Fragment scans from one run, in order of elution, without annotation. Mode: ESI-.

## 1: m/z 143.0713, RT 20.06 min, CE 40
63.9345=98
65.7065=88
104.2054=100
132.5438=87
134.1775=93
137.5365=100

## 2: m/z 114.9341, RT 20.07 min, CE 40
97.9314=42
112.8809=4
114.9342=100

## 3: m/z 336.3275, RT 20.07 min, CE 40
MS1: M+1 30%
182.8844=10
274.8814=28
318.8887=16
336.3275=100

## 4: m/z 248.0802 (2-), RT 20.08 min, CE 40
52.8803=9
57.1756=7
61.9882=81
116.2767=7
122.4064=8
133.6285=8
140.5649=7
162.8935=9
184.0019=81
184.5053=11
201.8999=19
248.0805=100
264.7204=8
399.7347=7

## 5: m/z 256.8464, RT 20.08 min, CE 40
90.1159=3
99.9256=4
116.9284=100
156.8953=7
233.9979=3
239.8171=4

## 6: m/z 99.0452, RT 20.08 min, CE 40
50.9564=79
57.0342=79
57.3626=100
59.5965=85
79.8182=91

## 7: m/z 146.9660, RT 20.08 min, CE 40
53.2616=11
61.9883=100
62.9579=10
72.9956=10
100.6771=12
111.7793=11

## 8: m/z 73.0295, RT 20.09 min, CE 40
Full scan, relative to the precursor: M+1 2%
56.8916=1
73.0294=100

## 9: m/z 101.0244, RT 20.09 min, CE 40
100.9253=6
101.0607=100

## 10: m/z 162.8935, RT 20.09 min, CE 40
56.9956=2
61.9881=7
89.0428=2
101.0242=1
115.9203=2
116.9208=51
118.9925=1
122.9674=2
133.0658=7
135.0449=1
145.8909=7
147.0818=2
162.8935=100

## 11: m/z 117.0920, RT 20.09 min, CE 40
99.9258=100
110.8447=2

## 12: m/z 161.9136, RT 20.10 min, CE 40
115.9206=100
161.9137=16

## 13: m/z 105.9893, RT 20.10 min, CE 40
59.9964=100
67.9200=23
69.0615=23
78.9589=91

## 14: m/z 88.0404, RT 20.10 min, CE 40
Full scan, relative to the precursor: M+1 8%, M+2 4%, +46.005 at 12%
51.1275=24
53.7748=24
56.0743=25
88.0405=100

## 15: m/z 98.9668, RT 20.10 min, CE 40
50.3308=57
57.0343=100
66.6880=65
82.4230=53

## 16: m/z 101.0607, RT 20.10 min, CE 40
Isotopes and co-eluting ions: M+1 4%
61.9881=100
68.1922=31
79.6432=29
81.2726=26

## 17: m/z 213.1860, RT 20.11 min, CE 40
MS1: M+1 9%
197.9921=83
213.1861=100

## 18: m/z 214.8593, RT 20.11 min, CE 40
82.0426=5
86.0290=6
90.9239=11
91.0279=5
114.9338=43
116.9283=37
197.8566=100
214.8593=81

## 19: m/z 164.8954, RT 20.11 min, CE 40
74.9907=9
91.0217=4
93.0013=3
121.0294=15
147.8921=3
149.0095=100
164.8955=63

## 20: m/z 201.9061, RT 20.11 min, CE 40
61.9883=2
99.9260=4
116.9285=100

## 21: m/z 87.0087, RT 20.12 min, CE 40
51.6870=23
54.0660=19
78.9589=100

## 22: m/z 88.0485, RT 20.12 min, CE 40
54.1759=79
66.4670=88
68.8220=95
78.7936=85
88.0482=100

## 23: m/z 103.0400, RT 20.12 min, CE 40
51.1348=97
59.5653=100
93.3528=96

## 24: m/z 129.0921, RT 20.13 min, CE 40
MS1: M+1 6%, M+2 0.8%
118.1764=10
119.5542=11
123.6329=11
129.0921=100

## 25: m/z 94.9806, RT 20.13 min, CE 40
51.1288=3
56.6018=4
73.7076=4
76.5961=3
77.9695=100

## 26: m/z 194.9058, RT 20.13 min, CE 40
116.9286=4
117.9286=9
125.0238=4
135.0089=14
153.0194=4
160.8925=7
177.8953=100
178.9034=15
181.0018=38

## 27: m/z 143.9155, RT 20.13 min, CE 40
94.3517=30
99.9257=100
111.5649=31
117.0152=28

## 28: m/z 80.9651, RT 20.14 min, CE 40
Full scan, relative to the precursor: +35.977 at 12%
51.0585=4
78.9588=10
80.9652=100

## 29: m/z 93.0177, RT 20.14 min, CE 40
65.0396=100
73.0115=30
74.9908=90
76.9875=69

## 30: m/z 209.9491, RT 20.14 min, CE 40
61.9882=100
68.3136=6
79.9574=6
101.6996=5
169.2568=5
209.9496=52

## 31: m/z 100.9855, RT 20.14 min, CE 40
52.1883=100

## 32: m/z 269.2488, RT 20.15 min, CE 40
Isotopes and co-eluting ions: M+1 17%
197.2463=4
234.9104=4
269.2483=100

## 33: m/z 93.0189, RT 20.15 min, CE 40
65.0396=100
73.0116=42
74.9907=83
76.9877=80

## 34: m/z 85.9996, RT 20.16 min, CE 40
55.5927=4
66.5760=4
75.9616=4
85.9996=100

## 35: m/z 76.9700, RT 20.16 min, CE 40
59.9671=3
59.9850=2
61.9639=1
71.0866=1
76.9700=100

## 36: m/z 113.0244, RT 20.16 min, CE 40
68.9957=100
76.0904=4

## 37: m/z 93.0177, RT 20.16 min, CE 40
65.0396=100
73.0114=28
74.9906=89
76.9875=38

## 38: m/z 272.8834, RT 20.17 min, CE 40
61.9882=8
99.9258=2
116.9285=100
236.8624=2
254.8715=3
272.8836=32

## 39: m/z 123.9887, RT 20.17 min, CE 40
69.2038=85
69.6937=100
72.5754=90
83.8711=100
99.9535=99
103.6553=93
105.6597=87
111.2746=96
113.3852=96
113.5353=96

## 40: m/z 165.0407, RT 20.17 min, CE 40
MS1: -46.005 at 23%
74.9906=8
91.0218=4
93.0012=3
121.0295=14
136.0523=2
147.8926=3
149.0094=100
150.0320=3
165.0413=20

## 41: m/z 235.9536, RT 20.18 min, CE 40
61.9883=75
65.0030=6
177.0922=6
189.8521=17
191.8479=9
220.1472=6
221.1505=100
221.1741=8
229.8260=9

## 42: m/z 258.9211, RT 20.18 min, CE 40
116.9289=20
121.1390=13
158.8926=20
214.9147=100
240.8849=14
240.9103=63
258.9215=85

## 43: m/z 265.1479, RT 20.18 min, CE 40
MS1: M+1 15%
79.9572=6
96.9600=100
142.9243=5
178.0514=6
265.1458=89

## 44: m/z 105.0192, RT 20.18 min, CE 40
59.0138=100
63.5504=73

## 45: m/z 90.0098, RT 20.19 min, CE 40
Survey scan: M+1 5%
90.0097=100

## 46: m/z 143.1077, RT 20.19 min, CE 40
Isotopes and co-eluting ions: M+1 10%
57.4234=33
99.9258=100

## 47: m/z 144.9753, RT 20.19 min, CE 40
53.2952=90
63.6107=93
66.9704=100
104.7631=88
111.6159=92
124.4654=87

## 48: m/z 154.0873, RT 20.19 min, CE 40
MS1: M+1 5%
61.9882=45
85.0040=12
110.0610=9
127.0259=37
154.0872=100

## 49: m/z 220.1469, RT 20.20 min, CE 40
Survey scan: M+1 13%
55.0362=1
55.0388=1
55.0442=1
55.0469=1
129.0896=1
137.0241=1
148.0530=7
204.1145=1
205.1235=28
205.1455=1
220.1468=100

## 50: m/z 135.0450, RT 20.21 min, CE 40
134.8946=100
135.0455=18
135.0821=18

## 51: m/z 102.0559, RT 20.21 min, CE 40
61.9882=100
73.0291=50
102.0560=55

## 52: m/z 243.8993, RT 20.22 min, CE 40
61.9882=100
151.9131=3
197.9066=25
243.8995=35

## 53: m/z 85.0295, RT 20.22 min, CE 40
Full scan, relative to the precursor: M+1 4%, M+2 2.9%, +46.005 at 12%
51.0929=18
52.9453=16
67.5465=19
85.0294=100

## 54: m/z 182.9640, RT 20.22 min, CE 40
90.9234=48
95.0139=46
106.9192=38
109.0172=45
112.9855=96
123.0091=100
139.1139=36
153.0069=96

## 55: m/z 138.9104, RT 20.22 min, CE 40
109.0251=58
115.9210=100
138.9106=43

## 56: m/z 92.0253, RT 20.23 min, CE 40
52.0034=4
58.9774=5
59.9670=6
60.9666=12
72.9036=5
74.9907=22
75.9620=6
75.9902=100
75.9943=16

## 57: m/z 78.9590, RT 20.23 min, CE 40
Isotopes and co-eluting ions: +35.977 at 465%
55.7173=2
78.9590=100

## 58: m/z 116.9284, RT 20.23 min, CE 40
64.2774=3
70.3668=3
75.2698=3
100.9258=100

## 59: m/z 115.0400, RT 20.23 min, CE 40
86.3173=14
97.9313=100

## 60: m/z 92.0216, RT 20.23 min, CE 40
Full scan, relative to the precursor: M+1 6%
59.9672=8
74.9908=23
75.9902=100
75.9943=17
92.0208=9

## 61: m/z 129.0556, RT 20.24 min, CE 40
71.4217=100

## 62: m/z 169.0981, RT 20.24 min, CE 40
125.0972=100
169.0998=33

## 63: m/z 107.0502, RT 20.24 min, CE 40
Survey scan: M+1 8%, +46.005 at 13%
99.9254=8
107.0503=100

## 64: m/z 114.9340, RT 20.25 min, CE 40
57.2968=5
62.7360=5
64.3251=6
65.5704=5
72.1749=5
97.9311=30
114.9340=100

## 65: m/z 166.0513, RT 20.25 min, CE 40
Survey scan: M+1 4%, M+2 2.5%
68.9957=1
79.9573=58
80.9652=3
136.0528=3
150.0092=3
166.0541=100

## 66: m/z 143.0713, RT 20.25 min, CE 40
52.1059=100
69.2517=85
92.8052=89
95.6009=74

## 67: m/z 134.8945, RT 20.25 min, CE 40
64.0607=5
99.9259=5
134.8946=100

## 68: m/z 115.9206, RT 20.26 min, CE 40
54.4643=10
60.4642=11
88.9544=10
99.9259=48
115.9206=100

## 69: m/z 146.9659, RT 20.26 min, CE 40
57.0537=10
61.9882=100
68.3496=11
81.5985=11
85.2503=11

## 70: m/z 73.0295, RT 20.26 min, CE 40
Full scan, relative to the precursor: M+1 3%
72.9930=2
73.0294=100

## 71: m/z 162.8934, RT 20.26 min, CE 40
56.9955=3
61.9882=7
89.0424=2
101.0243=2
115.9203=3
116.9208=56
119.0500=1
122.9674=3
133.0656=5
135.0820=1
145.8907=7
147.0816=3
162.8935=100

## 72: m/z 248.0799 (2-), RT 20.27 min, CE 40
58.0569=7
61.9882=77
127.1299=6
140.2704=9
152.7505=6
176.9951=9
184.0019=98
184.5039=18
201.9001=15
229.8776=10
248.0801=100
267.6111=7
295.7780=7
304.2558=10
346.1823=7
474.1168=7

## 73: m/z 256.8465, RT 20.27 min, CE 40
116.9285=100
156.8948=5
203.9084=3

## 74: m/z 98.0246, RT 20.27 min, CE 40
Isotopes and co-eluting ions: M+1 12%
62.3700=9
79.9498=10
98.0247=100

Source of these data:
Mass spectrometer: Thermo Q Exactive HF-X Orbitrap
Preparation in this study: Serum extracted with 10 volumes ice-cold 80% methanol with 13C6-hippuric acid internal standard; HILIC (SeQuant ZIC-pHILIC) LC-MS on Q Exactive HF-X, full MS with polarity switching; pooled QC with data-dependent MS/MS.
Run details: method: negative ion data-dependent MS/MS; run type: pooled QC; material: Blood (serum); chromatography: HILIC; SeQuant ZIC- pHILIC (150 x 2.1mm,5um)
Title: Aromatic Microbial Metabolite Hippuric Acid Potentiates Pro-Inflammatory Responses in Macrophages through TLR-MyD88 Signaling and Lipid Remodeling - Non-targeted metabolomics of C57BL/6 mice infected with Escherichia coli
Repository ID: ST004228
